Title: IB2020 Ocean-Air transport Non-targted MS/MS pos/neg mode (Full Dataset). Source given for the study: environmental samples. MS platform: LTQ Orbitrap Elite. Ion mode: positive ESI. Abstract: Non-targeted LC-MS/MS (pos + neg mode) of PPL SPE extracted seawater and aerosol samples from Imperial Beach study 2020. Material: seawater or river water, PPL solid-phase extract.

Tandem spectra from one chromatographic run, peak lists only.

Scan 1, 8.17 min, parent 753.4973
753.494	100
753.611	3
753.662	4

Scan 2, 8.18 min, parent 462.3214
59.089	6
80.059	7
84.018	6
97.035	6
139.010	6
149.996	8
181.023	7
280.796	6
316.946	6
462.315	100

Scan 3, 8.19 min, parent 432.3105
73.946	3
102.883	4
105.104	3
115.075	9
196.017	3
228.095	3
251.233	3
251.851	3
278.218	3
314.813	4
339.317	3
351.257	4
371.090	5
371.243	5
372.243	5
382.235	3
385.256	8
386.253	9
400.244	6
413.249	5
414.257	10
432.305	100

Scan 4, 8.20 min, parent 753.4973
753.495	100
753.663	3

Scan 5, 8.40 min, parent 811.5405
811.536	100
811.665	3

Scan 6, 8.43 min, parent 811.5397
811.536	100
811.666	4
811.724	3

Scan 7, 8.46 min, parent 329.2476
95.085	2
98.982	2
109.101	2
121.101	2
129.072	2
135.116	3
137.041	2
147.082	2
147.117	2
149.132	2
155.052	3
161.132	2
173.062	2
219.137	3
233.154	2
268.263	100
269.266	26
298.154	4
311.203	9
311.237	2
312.161	2
312.202	4

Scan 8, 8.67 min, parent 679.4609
679.458	100
679.602	3

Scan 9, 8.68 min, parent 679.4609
679.458	100
679.602	3

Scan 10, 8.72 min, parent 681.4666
680.461	64
681.464	100

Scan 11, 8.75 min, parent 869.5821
869.578	100
869.721	3
869.787	3

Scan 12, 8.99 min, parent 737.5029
737.500	100
737.616	3
737.663	3

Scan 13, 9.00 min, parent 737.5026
737.500	100
737.615	3
737.663	3

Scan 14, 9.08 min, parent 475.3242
474.273	11
475.323	100

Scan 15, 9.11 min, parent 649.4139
649.411	100

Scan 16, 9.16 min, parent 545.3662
503.318	1
545.364	100

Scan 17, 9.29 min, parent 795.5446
795.541	100

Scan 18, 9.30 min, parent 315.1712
114.961	5
115.967	2
116.973	2
153.102	4
154.108	51
170.085	95
181.086	3
186.164	5
216.157	1
251.057	1
283.113	3
315.169	100

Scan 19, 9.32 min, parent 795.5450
795.541	100
795.724	3

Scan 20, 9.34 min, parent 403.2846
97.064	44
109.064	47
115.075	8
123.080	11
177.127	18
227.143	7
229.158	12
239.179	8
243.174	8
257.190	9
289.216	10
317.225	9
325.252	15
335.236	58
336.240	24
353.247	65
354.250	26
367.263	17
368.266	8
385.273	100
386.276	43
403.285	51

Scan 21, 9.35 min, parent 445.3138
444.300	22
445.312	100

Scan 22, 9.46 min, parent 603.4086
561.361	1
603.406	100

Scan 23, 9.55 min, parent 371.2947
95.085	5
109.101	6
115.075	4
121.101	6
135.116	10
147.116	8
149.132	10
161.132	7
163.148	6
175.148	4
189.163	5
201.163	6
215.179	10
229.195	5
235.169	8
243.210	6
249.184	6
261.184	12
263.200	5
275.200	12
339.269	6
371.296	100

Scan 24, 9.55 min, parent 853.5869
853.582	100

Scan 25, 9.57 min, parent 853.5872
853.583	100

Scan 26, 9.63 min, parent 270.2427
246.046	3
270.242	100

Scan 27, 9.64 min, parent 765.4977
206.477	47
765.492	100

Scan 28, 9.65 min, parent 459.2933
458.309	1
459.282	100
459.326	26

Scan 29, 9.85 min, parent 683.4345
683.431	100
683.531	3
683.577	3

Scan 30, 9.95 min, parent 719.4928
677.434	1
719.490	100

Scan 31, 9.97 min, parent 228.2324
227.084	11
227.999	30
228.094	67
228.144	6
228.183	6
228.231	100

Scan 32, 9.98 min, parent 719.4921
509.198	32
571.681	31
719.485	100

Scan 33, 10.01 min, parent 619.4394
619.437	100
619.526	3
619.563	3

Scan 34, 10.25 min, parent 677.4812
677.478	100

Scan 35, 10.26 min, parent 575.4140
574.382	1
575.411	100
575.489	3
575.525	3

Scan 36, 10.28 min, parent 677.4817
677.478	100

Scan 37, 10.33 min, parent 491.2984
365.156	1
491.297	100

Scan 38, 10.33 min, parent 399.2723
399.269	100
399.306	13

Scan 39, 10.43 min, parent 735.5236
735.520	100

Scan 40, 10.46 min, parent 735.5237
735.521	100

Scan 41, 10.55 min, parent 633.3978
633.388	100

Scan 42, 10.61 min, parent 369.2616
368.424	23
369.260	100
369.293	7
369.427	9

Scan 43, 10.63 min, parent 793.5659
793.562	100
793.686	3
793.745	3

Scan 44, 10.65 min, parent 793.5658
793.561	100
793.686	4
793.745	4

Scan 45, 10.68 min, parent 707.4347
56.962	14
62.937	14
68.925	14
110.134	14
161.094	15
163.945	15
213.875	15
397.323	15
449.194	14
507.285	15
535.165	18
558.155	15
593.963	14
675.404	32
676.405	100
690.421	37

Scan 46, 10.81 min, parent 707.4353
66.054	2
70.051	2
82.048	2
103.888	2
181.083	2
186.851	2
270.208	2
287.732	2
314.137	2
400.875	2
425.400	2
454.715	2
505.765	2
555.214	2
581.139	2
633.875	2
658.394	2
676.409	12
689.412	5
690.423	29
691.421	5
707.425	100

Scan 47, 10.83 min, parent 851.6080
851.603	100
851.807	3

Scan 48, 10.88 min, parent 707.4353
689.424	1
690.411	1
707.431	100

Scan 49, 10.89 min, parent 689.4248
58.916	79
93.939	77
103.133	75
107.855	84
114.125	94
215.268	80
217.231	88
473.327	100
542.246	89
598.294	81
646.764	85

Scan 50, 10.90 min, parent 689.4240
50.916	1
64.963	1
67.088	1
84.015	1
105.094	1
127.117	1
150.093	1
177.910	1
351.720	1
441.336	1
463.263	1
464.268	1
501.316	1
502.316	1
508.088	1
533.044	1
589.364	2
590.370	3
672.406	1
675.412	1
689.418	100

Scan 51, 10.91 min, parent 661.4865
661.485	100

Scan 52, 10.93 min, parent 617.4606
617.458	100

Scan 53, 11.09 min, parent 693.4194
693.474	100
693.623	3

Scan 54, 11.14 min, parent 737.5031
737.500	100
737.614	3

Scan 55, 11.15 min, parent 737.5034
737.500	100

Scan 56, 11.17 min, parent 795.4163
675.465	3
676.466	1
793.550	1
795.412	100

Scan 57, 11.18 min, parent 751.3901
631.436	3
632.441	2
751.387	100

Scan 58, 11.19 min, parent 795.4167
675.461	3
676.465	1
795.410	100

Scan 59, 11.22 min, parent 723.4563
59.055	1
86.005	1
101.933	1
233.889	1
287.998	1
314.089	1
425.776	1
547.212	1
637.930	1
685.573	1
691.424	4
723.461	100

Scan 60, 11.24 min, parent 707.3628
587.411	3
588.415	1
707.361	100
